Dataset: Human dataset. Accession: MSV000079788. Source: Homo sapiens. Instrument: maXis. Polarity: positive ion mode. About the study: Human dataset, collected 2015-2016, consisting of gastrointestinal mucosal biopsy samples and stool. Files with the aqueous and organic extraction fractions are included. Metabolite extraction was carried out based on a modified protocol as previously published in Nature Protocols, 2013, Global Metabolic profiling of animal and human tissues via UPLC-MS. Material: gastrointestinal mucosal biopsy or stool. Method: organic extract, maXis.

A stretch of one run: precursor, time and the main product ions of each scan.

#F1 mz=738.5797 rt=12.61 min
95.089 71
97.070 156
119.091 131
121.108 131
163.152 74
164.024 83
175.157 92
184.082 901
185.091 71
203.190 308
269.237 77
280.312 166
281.320 92
293.300 279
298.324 79
361.293 999
362.296 248
378.293 277
380.302 73
551.530 80
598.563 77
601.545 173

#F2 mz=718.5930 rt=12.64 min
95.091 17
97.106 27
109.107 21
121.106 29
136.128 18
151.154 27
184.081 999
185.082 95
186.080 22
239.246 22
247.249 19
265.266 22
282.292 19
308.304 24
313.286 18
325.284 18
339.301 48
340.306 32
577.542 339
578.542 130
579.552 24
716.596 19

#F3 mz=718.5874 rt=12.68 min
95.090 46
109.108 27
111.122 25
121.108 38
123.125 38
125.008 20
135.126 50
137.141 31
184.085 730
185.090 34
239.254 54
240.255 24
247.260 24
265.271 100
266.276 22
282.297 25
308.314 74
313.296 47
339.313 64
577.557 999
578.562 382
579.565 93

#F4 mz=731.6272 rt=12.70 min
121.108 55
123.125 45
135.124 60
149.142 70
184.086 357
265.272 72
294.336 75
307.319 100
308.320 51
337.297 104
338.301 64
339.312 999
339.379 45
340.313 274
363.310 49
367.343 51
392.319 205
393.323 57
466.361 47
587.585 45
589.589 130
590.592 64

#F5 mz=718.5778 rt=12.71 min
95.088 25
109.107 40
121.109 25
123.123 22
135.123 31
151.155 26
165.175 19
184.083 514
185.085 27
239.250 50
240.258 22
265.269 90
266.269 22
282.293 37
308.309 83
309.313 32
313.291 39
339.308 71
577.551 999
578.553 381
579.557 110
580.556 25

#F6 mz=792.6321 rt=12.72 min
125.006 31
146.989 23
184.083 999
185.085 94
186.088 38
265.271 17
267.286 22
341.324 23
352.302 29
353.300 19
605.584 207
605.656 24
606.585 126
607.586 56
653.588 38
731.526 24
736.608 20
788.660 19
789.662 26
790.601 20
790.660 21
792.637 43

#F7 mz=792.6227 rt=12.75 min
125.004 45
139.001 18
146.986 57
184.081 999
185.084 99
186.084 26
267.282 55
268.280 22
339.309 22
506.382 28
605.580 177
606.582 114
607.578 29
608.583 28
611.518 18
649.537 20
653.575 34
731.531 30
747.517 18
790.597 18
790.641 31
792.626 38

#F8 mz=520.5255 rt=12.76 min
97.104 51
107.088 45
121.108 43
135.120 47
136.129 40
184.079 87
190.785 44
238.268 42
247.259 53
251.276 42
252.276 116
253.282 40
256.273 38
264.276 999
265.282 262
267.139 60
282.287 190
283.289 50
313.219 41
397.328 44
517.402 38
520.522 86

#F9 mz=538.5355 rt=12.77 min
252.276 105
253.281 18
256.271 16
264.277 999
265.280 179
266.285 15
282.288 146
283.290 46
502.514 13
520.524 22

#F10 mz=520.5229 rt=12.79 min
135.116 12
252.274 117
253.279 29
256.270 42
264.275 999
265.278 188
266.280 21
282.285 186
283.289 28
502.517 13
520.519 19

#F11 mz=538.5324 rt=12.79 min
252.275 138
253.278 21
256.269 17
264.277 999
264.807 11
265.278 240
266.281 19
282.286 174
283.289 32
520.521 32
521.523 11

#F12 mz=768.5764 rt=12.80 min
86.086 18
119.085 25
125.000 39
147.114 20
149.098 24
184.077 999
185.082 55
186.079 22
203.182 41
267.270 35
269.233 21
270.242 18
276.090 20
330.291 34
341.311 157
342.316 53
395.324 33
625.529 20
627.550 351
628.555 177
629.550 44
766.594 21

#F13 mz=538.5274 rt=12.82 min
236.240 18
252.273 249
253.275 36
256.267 33
264.275 999
264.805 36
265.276 425
266.279 32
282.284 355
283.286 55
490.504 12
502.505 16
520.516 49
521.519 14

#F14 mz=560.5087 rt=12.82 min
95.088 32
184.082 25
218.153 19
262.289 26
304.260 25
403.338 19
414.205 21
426.279 21
459.118 20
486.071 27
487.036 18
497.333 19
499.197 29
528.528 24
533.177 19
540.851 29
543.730 26
552.540 21
556.444 18
557.498 19
558.502 36
560.507 999

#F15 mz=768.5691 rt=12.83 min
91.051 23
91.083 23
95.084 26
111.082 24
125.004 25
125.135 23
132.094 26
147.120 23
154.998 24
161.136 25
163.148 25
184.076 999
185.078 73
203.185 29
267.277 28
269.231 42
310.310 33
341.310 121
342.311 38
627.542 244
628.546 151
629.549 56

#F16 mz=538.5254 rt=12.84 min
236.239 24
252.271 176
253.274 28
256.266 25
264.273 999
264.803 20
265.275 282
266.277 20
282.282 234
283.285 40
502.503 13
520.514 35
521.516 12

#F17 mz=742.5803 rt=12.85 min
104.105 22
109.101 16
124.999 29
135.118 21
137.132 21
149.130 25
165.165 21
184.075 999
185.077 97
186.076 33
265.254 102
267.266 17
308.297 19
338.201 15
339.304 22
361.278 24
464.327 15
502.335 16
603.540 250
604.543 191
605.555 17
742.587 38

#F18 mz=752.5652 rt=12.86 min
80.011 138
93.072 125
110.103 147
135.120 274
161.130 127
219.254 132
266.287 145
305.280 194
315.269 125
347.253 127
358.321 265
361.278 181
363.295 370
364.262 335
365.303 169
387.292 150
389.309 999
390.278 344
390.311 354
464.324 234
611.546 127
612.548 192

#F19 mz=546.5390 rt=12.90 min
109.104 58
110.061 65
147.124 55
169.821 43
231.858 42
250.217 44
250.261 102
252.273 54
262.259 999
262.311 45
263.262 273
264.275 351
279.729 56
280.268 210
282.287 101
284.299 80
349.099 50
351.733 44
459.136 43
529.518 62
543.403 42
543.482 47

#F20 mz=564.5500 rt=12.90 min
234.225 10
250.259 160
251.259 31
252.275 26
262.260 999
263.263 203
264.274 290
265.278 66
266.285 10
280.271 149
281.274 39
282.287 38
283.289 10
284.303 19
529.530 13
546.539 40
547.544 13

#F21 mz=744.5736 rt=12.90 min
95.088 26
109.105 51
123.123 28
125.004 41
167.146 27
184.078 999
185.080 68
186.079 23
247.248 56
265.260 70
266.265 26
306.284 36
308.300 51
309.314 24
339.296 38
340.305 26
480.356 31
603.551 547
604.552 208
605.560 95
606.570 25
742.589 48

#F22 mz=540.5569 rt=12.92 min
95.091 48
240.283 41
252.277 156
254.294 48
255.280 41
256.273 368
257.278 73
264.280 999
265.282 265
266.295 363
267.297 56
282.291 190
283.292 49
284.305 623
285.311 134
286.309 56
302.318 91
504.538 91
520.529 47
522.546 718
523.547 214
524.547 61

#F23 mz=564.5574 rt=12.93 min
121.108 26
135.124 30
234.230 30
236.245 40
250.262 71
251.270 36
252.280 162
253.281 33
262.265 959
263.268 193
264.279 999
265.283 208
266.333 20
280.276 80
281.276 40
282.291 190
283.294 67
285.310 34
423.325 21
528.531 33
546.551 79
547.553 35

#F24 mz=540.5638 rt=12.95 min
95.090 31
109.107 31
240.280 30
254.297 88
256.277 533
257.279 93
264.282 75
265.284 18
266.298 558
267.302 106
268.302 16
284.310 807
285.312 148
286.317 19
302.321 114
303.323 28
504.539 91
505.544 33
522.552 999
523.555 288
524.557 66
540.563 35

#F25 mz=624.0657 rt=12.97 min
269.952 17
288.944 13
289.958 16
331.969 12
351.976 21
352.963 12
393.990 43
413.997 25
415.994 30
456.010 23
476.019 25
478.015 41
479.018 14
540.036 108
541.037 11
558.044 55
622.062 999
624.062 23

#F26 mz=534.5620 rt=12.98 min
108.084 86
111.135 115
245.245 134
252.284 122
263.278 95
264.256 94
264.287 999
265.297 102
266.307 154
266.877 89
278.301 516
279.305 178
280.282 302
281.281 151
282.299 122
284.312 92
296.315 167
339.316 110
362.853 138
390.338 89
520.539 186
531.427 132

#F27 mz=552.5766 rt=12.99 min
109.108 26
121.107 23
250.031 17
250.270 23
251.271 31
252.283 26
256.282 38
257.283 20
264.169 19
264.286 275
265.293 42
266.303 168
267.307 22
278.303 999
279.308 273
280.310 20
282.300 72
283.304 27
296.314 216
297.317 68
534.560 58
535.568 30

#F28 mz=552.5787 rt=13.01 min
198.247 23
250.272 81
252.290 132
253.292 26
264.207 28
264.290 999
264.333 29
265.294 204
266.305 130
267.310 30
270.301 27
278.309 769
279.310 152
282.302 248
283.304 28
296.319 217
297.320 39
504.554 23
516.557 38
534.568 59
534.683 24
535.569 45

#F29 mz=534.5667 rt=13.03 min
50.923 25
93.075 31
108.087 25
121.113 38
228.036 24
236.248 27
238.275 39
247.227 36
250.273 65
252.288 73
253.285 45
264.288 999
265.292 185
268.283 33
270.297 25
278.308 77
280.278 33
282.303 125
296.320 31
502.528 25
516.559 34
534.570 26

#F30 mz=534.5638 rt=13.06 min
96.089 37
108.088 34
123.112 37
139.087 33
155.084 38
224.259 33
236.172 39
238.280 34
250.274 218
252.289 163
253.270 55
264.288 999
264.330 100
265.292 296
268.286 33
278.303 45
279.310 35
282.298 169
283.305 117
389.238 38
531.423 72
534.562 50

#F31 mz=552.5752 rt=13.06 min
236.254 25
238.267 17
250.271 134
251.273 29
252.287 104
253.289 27
264.288 999
265.291 171
266.301 13
268.282 37
270.299 19
278.304 68
279.305 27
282.300 156
283.304 27
296.316 10
505.548 12
534.563 37
535.563 14

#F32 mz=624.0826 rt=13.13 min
126.004 15
204.987 14
269.958 13
291.962 18
311.970 16
331.980 28
333.976 18
349.993 13
351.988 16
353.981 15
354.973 14
394.002 42
414.008 26
416.006 29
456.024 44
476.034 30
478.029 40
540.050 144
541.050 27
558.063 29
622.080 999
624.084 22

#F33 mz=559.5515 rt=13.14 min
102.133 23
121.083 21
123.124 18
126.142 20
137.072 17
158.143 24
179.937 26
205.103 17
248.250 22
308.941 15
313.137 21
331.320 21
373.337 17
390.028 16
469.063 15
488.593 19
509.929 19
514.415 16
556.368 16
557.382 23
557.432 17
559.553 999

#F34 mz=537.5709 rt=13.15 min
149.167 44
151.167 33
167.999 32
205.109 43
229.009 32
240.118 46
257.100 39
262.995 36
264.284 123
265.289 100
268.315 45
281.315 274
282.297 999
283.300 233
284.307 39
299.325 281
300.325 55
307.147 35
372.309 34
518.249 35
535.357 69
537.570 37

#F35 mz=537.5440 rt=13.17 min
185.114 24
234.153 22
262.045 23
262.773 25
264.273 123
265.276 39
266.291 22
268.308 23
271.281 40
281.228 25
281.296 122
282.283 999
283.286 157
284.288 43
299.311 170
300.313 30
309.327 22
310.307 48
504.503 25
535.335 107
535.604 22
537.546 24

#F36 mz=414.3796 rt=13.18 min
93.081 78
97.101 86
116.054 97
119.087 99
135.085 78
151.079 74
164.115 107
187.946 88
205.127 77
207.096 87
211.077 94
278.093 71
314.235 90
323.160 75
370.311 86
398.355 141
399.341 78
403.715 72
404.290 68
406.824 70
411.484 81
414.379 999

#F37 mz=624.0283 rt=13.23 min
269.939 13
287.945 16
289.940 24
290.929 15
292.925 14
331.950 23
333.944 24
349.959 25
351.957 28
393.967 60
413.972 25
415.969 34
455.985 22
475.992 39
477.987 69
540.003 138
541.009 37
558.013 71
559.020 16
622.026 999
622.107 23
624.028 41

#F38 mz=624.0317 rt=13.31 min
189.044 17
254.925 18
309.953 16
329.957 17
331.954 43
336.950 20
351.961 36
353.951 20
371.971 16
393.967 43
413.976 23
415.968 45
455.984 35
457.983 27
475.989 22
477.988 67
540.003 172
540.998 28
558.014 36
622.024 999
622.159 23
624.027 36

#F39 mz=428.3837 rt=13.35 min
56.043 51
125.068 45
125.168 53
140.993 42
167.145 61
181.027 45
187.146 47
205.114 43
240.094 44
244.171 52
246.182 49
264.267 55
271.035 59
296.329 56
302.157 50
315.236 78
350.131 62
383.258 49
412.344 72
413.351 60
426.382 63
428.388 999

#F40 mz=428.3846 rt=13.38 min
124.999 43
151.149 45
154.184 45
156.019 37
165.101 48
172.993 45
177.085 67
189.090 36
213.012 42
229.062 45
241.056 39
288.204 51
318.243 41
338.404 34
373.337 50
385.226 41
389.016 44
398.343 42
412.360 67
426.213 42
426.294 35
428.385 999

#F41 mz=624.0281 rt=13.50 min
269.934 21
274.934 22
289.942 19
290.921 19
291.939 18
331.952 46
333.945 20
351.958 20
371.962 21
393.968 47
413.973 30
415.965 34
455.985 39
457.972 26
475.985 47
477.983 55
540.000 136
541.010 27
558.011 72
622.024 999
622.166 25
624.030 27

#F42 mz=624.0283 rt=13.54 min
125.991 28
167.996 27
252.933 31
267.951 25
287.945 25
331.952 39
351.955 27
354.940 30
391.974 23
393.973 39
395.964 26
413.975 44
415.971 46
455.984 30
475.992 47
477.985 73
540.001 241
541.002 40
558.009 139
622.024 999
622.136 30
624.029 35

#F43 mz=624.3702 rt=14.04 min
206.970 45
269.935 75
284.300 52
292.918 82
312.205 57
351.955 58
352.939 45
353.951 55
393.965 115
411.973 52
415.960 61
455.980 48
475.981 70
539.997 258
540.999 99
558.007 68
559.019 59
574.669 80
602.136 45
622.021 999
622.118 49
624.377 120

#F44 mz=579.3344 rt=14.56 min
155.025 76
171.056 90
199.060 87
267.094 101
325.197 64
465.232 89
478.314 75
494.242 55
503.231 89
549.514 90
576.411 105
577.364 80
577.637 44
579.334 999

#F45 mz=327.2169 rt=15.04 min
135.078 81
147.076 95
148.987 74
174.854 104
185.207 75
186.216 149
189.117 75
194.865 81
201.884 77
216.884 114
217.876 128
220.858 129
230.874 95
243.876 140
261.889 87
263.943 74
280.846 81
281.879 79
309.154 74
325.170 82
325.203 109
327.213 999

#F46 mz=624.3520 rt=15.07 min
165.939 77
183.054 62
267.926 63
269.921 98
272.947 88
287.932 65
289.935 102
290.918 70
353.020 81
371.956 111
372.931 62
393.955 75
413.957 101
420.249 65
455.974 113
518.581 60
538.002 72
538.265 73
539.985 69
581.955 96
622.006 999
624.343 93

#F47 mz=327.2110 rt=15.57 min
115.956 397
116.964 98
128.976 121
158.954 216
175.022 111
186.208 152
215.878 175
216.874 132
220.859 131
223.853 100
230.856 190
232.848 98
233.887 201
234.886 108
238.863 155
243.874 263
257.127 105
263.883 98
282.182 126
311.134 100
325.188 370
327.210 999

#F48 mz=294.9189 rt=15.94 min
98.955 251
115.956 999
117.953 901
119.948 355
123.069 165
129.983 110
132.077 168
151.118 160
160.076 120
161.010 146
177.115 163
181.076 144
183.069 144
187.095 185
211.931 261
217.189 180
229.944 206
231.937 240
247.952 117
253.153 122
293.160 182
293.200 132

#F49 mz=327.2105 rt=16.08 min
174.856 93
186.208 91
192.863 161
196.878 97
199.057 98
204.847 108
215.877 187
220.855 168
228.873 100
232.845 117
234.178 144
235.879 242
236.881 114
238.864 191
245.144 138
256.247 93
261.882 174
263.873 114
285.167 136
293.989 121
325.187 261
327.210 999

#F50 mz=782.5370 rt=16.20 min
146.976 999
147.035 108
147.981 120
149.127 92
153.123 108
184.066 370
197.153 100
221.219 92
239.226 174
354.254 87
361.266 88
478.306 101
574.785 92
577.503 341
599.477 676
600.485 369
601.491 132
723.465 643
724.473 437
725.478 131
727.622 87
782.538 895

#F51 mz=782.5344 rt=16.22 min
109.096 23
121.096 28
146.975 999
165.158 19
184.065 252
265.240 57
441.223 66
467.231 42
478.305 25
500.294 20
526.301 32
577.493 334
578.499 101
579.504 50
599.475 551
600.477 241
601.486 26
723.462 525
724.464 267
725.472 55
726.475 20
782.534 757

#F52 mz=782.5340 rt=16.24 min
95.081 16
109.095 21
135.110 14
146.975 999
147.979 32
164.985 18
184.065 135
239.226 24
265.240 31
441.218 26
467.231 55
478.309 19
577.493 274
578.496 142
579.501 29
599.475 481
600.477 205
601.480 60
723.462 465
724.465 208
725.466 52
782.533 639

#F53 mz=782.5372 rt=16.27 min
135.112 21
146.976 999
147.979 38
164.984 23
184.065 309
185.067 14
239.227 35
265.242 33
441.221 33
467.236 49
504.324 13
526.304 21
577.495 348
578.499 143
579.503 27
599.477 579
600.480 247
601.483 52
723.465 519
724.467 247
725.471 57
782.537 708

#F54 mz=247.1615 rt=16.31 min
107.058 57
117.056 29
123.913 41
124.015 30
124.084 999
125.087 77
125.113 29
126.098 28
133.967 40
135.115 27
138.129 40
142.962 30
148.084 532
149.086 29
151.076 34
159.096 28
159.990 28
160.075 29
165.110 107
173.072 30
175.102 32
206.992 41

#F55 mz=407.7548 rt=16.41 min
124.999 611
163.015 814
166.063 192
179.052 166
184.072 999
184.983 208
185.010 240
189.004 220
237.991 161
256.002 165
264.268 192
268.096 172
283.117 190
312.028 182
333.152 267
335.166 564
336.175 285
337.181 668
338.183 187
353.180 202
354.188 242
355.191 654

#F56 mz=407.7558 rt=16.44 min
124.999 646
140.985 190
163.015 848
165.031 279
166.064 163
167.016 185
181.026 306
184.073 776
189.005 219
223.038 171
237.056 165
237.992 198
241.053 246
256.004 313
264.267 415
333.148 298
335.167 700
336.177 259
337.182 999
338.189 177
353.174 272
355.193 794

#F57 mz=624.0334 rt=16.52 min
289.943 10
290.929 10
329.956 14
331.954 16
351.963 16
353.954 11
393.970 38
395.965 11
413.977 17
415.970 23
455.986 34
457.986 15
475.993 37
477.988 67
540.006 153
541.008 24
558.015 45
622.029 999
624.033 30

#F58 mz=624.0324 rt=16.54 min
269.935 12
289.942 14
331.954 25
351.959 16
393.972 31
395.967 11
413.976 19
415.972 23
455.984 38
457.980 13
475.991 36
477.988 51
540.004 152
541.006 27
558.015 48
622.029 999
624.031 32

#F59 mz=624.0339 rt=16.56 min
125.991 16
269.936 15
287.945 11
289.942 14
331.953 22
333.946 10
351.958 27
352.944 11
353.956 10
373.962 12
393.969 52
395.964 11
413.975 28
415.972 26
455.986 24
475.992 40
477.988 72
540.005 135
541.008 25
558.015 57
622.029 999
624.031 38

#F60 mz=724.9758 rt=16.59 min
116.092 111
214.915 105
280.899 94
397.690 94
413.341 96
426.806 101
501.786 113
524.683 123
555.933 106
582.021 109
602.026 117
603.044 111
653.103 105
681.950 98
683.946 111
685.941 117
701.961 999
702.964 289
703.958 307
711.955 132
713.954 106
724.979 128

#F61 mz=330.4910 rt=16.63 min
172.860 773
174.899 200
175.896 128
180.886 159
187.931 182
189.876 161
190.871 999
192.907 132
199.868 150
200.867 392
202.872 444
204.874 139
208.880 479
217.844 184
218.869 143
222.911 181
226.892 161
227.849 135
246.862 240
248.877 193
264.872 524
289.871 128

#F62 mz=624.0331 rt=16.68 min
291.938 12
331.953 23
351.958 15
353.953 11
393.970 29
413.975 22
415.973 23
455.986 26
475.992 31
477.989 46
540.004 134
541.007 20
558.015 48
559.019 12
622.029 999
624.032 31
